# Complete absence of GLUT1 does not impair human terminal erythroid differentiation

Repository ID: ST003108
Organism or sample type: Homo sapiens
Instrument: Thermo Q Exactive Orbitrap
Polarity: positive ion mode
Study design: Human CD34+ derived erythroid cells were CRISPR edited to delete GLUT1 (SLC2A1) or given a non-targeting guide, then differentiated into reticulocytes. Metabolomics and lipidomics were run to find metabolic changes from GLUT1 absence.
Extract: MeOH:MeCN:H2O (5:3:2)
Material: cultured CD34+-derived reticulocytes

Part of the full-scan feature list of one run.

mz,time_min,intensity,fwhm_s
326.8863,0.60,1.5e6,2
598.8355,0.60,1.5e6,1
478.8348,0.60,1.3e6,1
410.8472,0.60,1.0e6,1
546.8224,0.60,6.9e5,2
682.7970,0.60,6.9e5,1
614.8096,0.60,6.7e5,2
123.5944,0.60,6.2e5,3
342.8602,0.60,5.0e5,1
206.8858,0.60,4.8e5,1
192.9099,0.60,3.2e5,2
760.8179,0.60,2.8e5,1
844.7794,0.60,2.7e5,1
912.7673,0.60,2.6e5,1
480.8333,0.60,2.6e5,1
532.8465,0.60,2.6e5,1
834.7470,0.60,2.6e5,1
352.8971,0.60,8.6e5,1
487.0316,0.60,7.7e5,1
503.0055,0.60,6.7e5,1
640.8199,0.60,5.0e5,1
255.9776,0.60,4.9e5,1
555.0190,0.60,4.8e5,1
271.9516,0.60,4.6e5,1
624.8464,0.60,3.4e5,1
570.9930,0.60,3.4e5,1
246.1810,0.60,3.4e5,3
623.0061,0.60,3.2e5,1
638.9799,0.60,2.8e5,1
698.7737,0.60,2.5e5,1
630.7866,0.60,2.4e5,1
261.0876,0.61,5.3e7,2
299.0434,0.61,3.7e7,2
283.0695,0.61,2.7e7,2
315.0173,0.61,6.2e6,1
232.8965,0.61,6.1e6,1
351.0569,0.61,5.7e6,1
216.9226,0.61,4.7e6,1
248.8704,0.61,4.2e6,1
367.0309,0.61,3.6e6,1
419.0442,0.61,2.4e6,1
435.0183,0.61,1.6e6,1
218.9196,0.61,1.6e6,1
559.1239,0.61,1.4e6,1
383.0047,0.61,1.1e6,1
222.8677,0.61,1.1e6,1
120.0034,0.61,7.3e5,2
450.9921,0.61,6.0e5,1
135.9771,0.61,5.3e5,1
116.8911,0.61,4.2e5,3
239.1057,0.61,8.9e7,2
112.8961,0.61,8.7e6,3
341.0282,0.61,2.6e6,2
114.8931,0.61,2.5e6,3
477.2043,0.61,2.2e6,2
357.0020,0.61,1.8e6,2
499.1861,0.61,1.6e6,2
543.1500,0.61,1.5e6,1
191.0401,0.61,1.4e6,3
521.1682,0.61,1.2e6,1
207.0141,0.61,8.9e5,3
206.8938,0.61,8.7e5,1
224.8647,0.61,8.2e5,1
76.0401,0.61,7.6e5,2
208.8908,0.61,5.9e5,1
240.1039,0.61,5.6e5,2
372.9759,0.61,5.4e5,2
601.1084,0.61,4.3e5,1
216.0842,0.61,3.8e5,1
537.1422,0.61,3.6e5,1
265.1114,0.61,3.1e5,1
134.0189,0.61,2.9e5,3
177.0246,0.61,2.8e5,2
277.0615,0.62,3.6e7,2
130.0499,0.62,4.7e6,2
147.0764,0.62,3.8e6,2
90.0556,0.62,3.4e6,2
98.9192,0.62,1.5e6,3
169.0583,0.62,1.3e6,2
414.9605,0.62,1.1e6,2
398.9869,0.62,1.1e6,2
416.9576,0.62,8.0e5,2
474.9163,0.62,5.9e5,2
377.0047,0.62,5.1e5,2
472.9193,0.62,5.1e5,2
515.1603,0.62,4.3e5,2
458.9422,0.62,4.1e5,2
430.9347,0.62,4.1e5,2
490.8901,0.62,3.5e5,2
532.8746,0.62,3.2e5,1
432.9316,0.62,3.2e5,2
392.9785,0.62,3.0e5,2
255.1006,0.62,2.8e5,1
151.0477,0.62,2.6e5,3
590.8332,0.62,2.5e5,1
104.1073,0.62,4.9e7,2
80.9486,0.62,5.8e6,3
96.9223,0.62,4.9e6,3
82.9456,0.62,2.1e6,3
148.0603,0.62,1.9e6,2
185.0322,0.62,1.4e6,2
74.0973,0.62,9.1e5,2
256.8204,0.62,8.2e5,2
272.7943,0.62,7.7e5,2
138.9064,0.62,6.1e5,2
184.0732,0.62,5.5e5,2
270.7973,0.62,5.5e5,2
288.7683,0.62,5.4e5,2
254.8234,0.62,5.4e5,2
196.8650,0.62,5.4e5,3
198.8620,0.62,5.3e5,3
274.7915,0.62,5.1e5,2
84.0451,0.62,4.9e5,3
212.8388,0.62,4.6e5,2
120.0658,0.62,4.5e5,2
214.8359,0.62,4.4e5,3
286.7712,0.62,4.2e5,2
140.9034,0.62,3.9e5,2
365.1051,0.62,3.4e5,3
258.8175,0.62,3.3e5,2
102.0554,0.62,3.3e5,2
134.0448,0.62,3.3e5,4
298.1540,0.62,3.0e5,2
390.7086,0.62,3.0e5,2
150.1125,0.62,3.0e5,3
170.8542,0.62,3.0e5,3
290.7654,0.62,2.9e5,2
330.7529,0.62,2.7e5,2
404.6855,0.62,2.7e5,2
154.8803,0.62,2.7e5,2
214.0060,0.62,2.6e5,2
406.6826,0.62,2.5e5,2
203.0524,0.63,6.5e6,3
219.0264,0.63,1.9e6,3
162.1124,0.63,1.5e6,2
192.0241,0.63,5.2e5,3
170.0423,0.63,3.3e5,3
129.0659,0.63,6.5e6,2
83.0611,0.63,3.9e5,3
132.0767,0.64,1.4e7,2
146.1175,0.64,8.2e6,2
118.0865,0.64,2.9e6,11
164.9300,0.64,2.2e6,8
180.9038,0.64,2.0e6,7
206.1518,0.64,1.3e6,2
370.1750,0.64,9.2e5,2
196.8777,0.64,7.4e5,6
367.1642,0.64,5.5e5,3
242.6417,0.64,5.5e5,2
238.8623,0.64,4.6e5,3
222.8884,0.64,3.5e5,6
403.0283,0.64,3.4e5,4
351.0684,0.64,3.3e5,2
335.0943,0.64,3.0e5,2
296.8209,0.64,2.7e5,3
170.0325,0.64,2.7e5,2
205.0682,0.64,2.6e5,3
116.0709,0.65,4.1e6,2
332.5613,0.65,6.5e5,2
664.1154,0.65,3.9e5,2
70.0660,0.65,2.9e5,2
484.2760,0.65,2.8e5,2
148.1331,0.65,2.8e5,1
419.0021,0.65,2.7e5,4
244.0789,0.65,2.6e5,2
348.0699,0.66,7.2e5,2
308.0906,0.66,2.6e7,2
241.1544,0.66,1.3e7,1
330.0726,0.66,8.7e6,1
229.1545,0.66,8.1e6,1
204.1229,0.66,5.7e6,1
202.1800,0.66,4.1e6,1
346.0466,0.66,3.4e6,1
112.1124,0.66,3.1e6,2
102.1282,0.66,3.1e6,1
352.0545,0.66,2.5e6,1
307.0829,0.66,2.2e6,1
368.0285,0.66,1.5e6,1
374.0365,0.66,1.2e6,1
243.1827,0.66,1.1e6,1
390.0103,0.66,1.0e6,1
179.0484,0.66,9.1e5,1
222.0847,0.66,8.4e5,1
384.7715,0.66,7.9e5,1
118.1229,0.66,5.8e5,1
238.0586,0.66,5.5e5,1
194.1175,0.66,5.4e5,1
183.0764,0.66,5.3e5,1
256.8501,0.66,5.2e5,1
344.0583,0.66,4.7e5,1
366.1325,0.66,4.4e5,1
139.0501,0.66,4.4e5,1
314.0841,0.66,4.4e5,1
274.0917,0.66,4.3e5,2
613.1587,0.66,4.2e5,1
158.1539,0.66,4.1e5,1
485.3580,0.66,3.9e5,1
546.1892,0.66,3.9e5,1
178.1225,0.66,3.8e5,1
222.1123,0.66,3.6e5,2
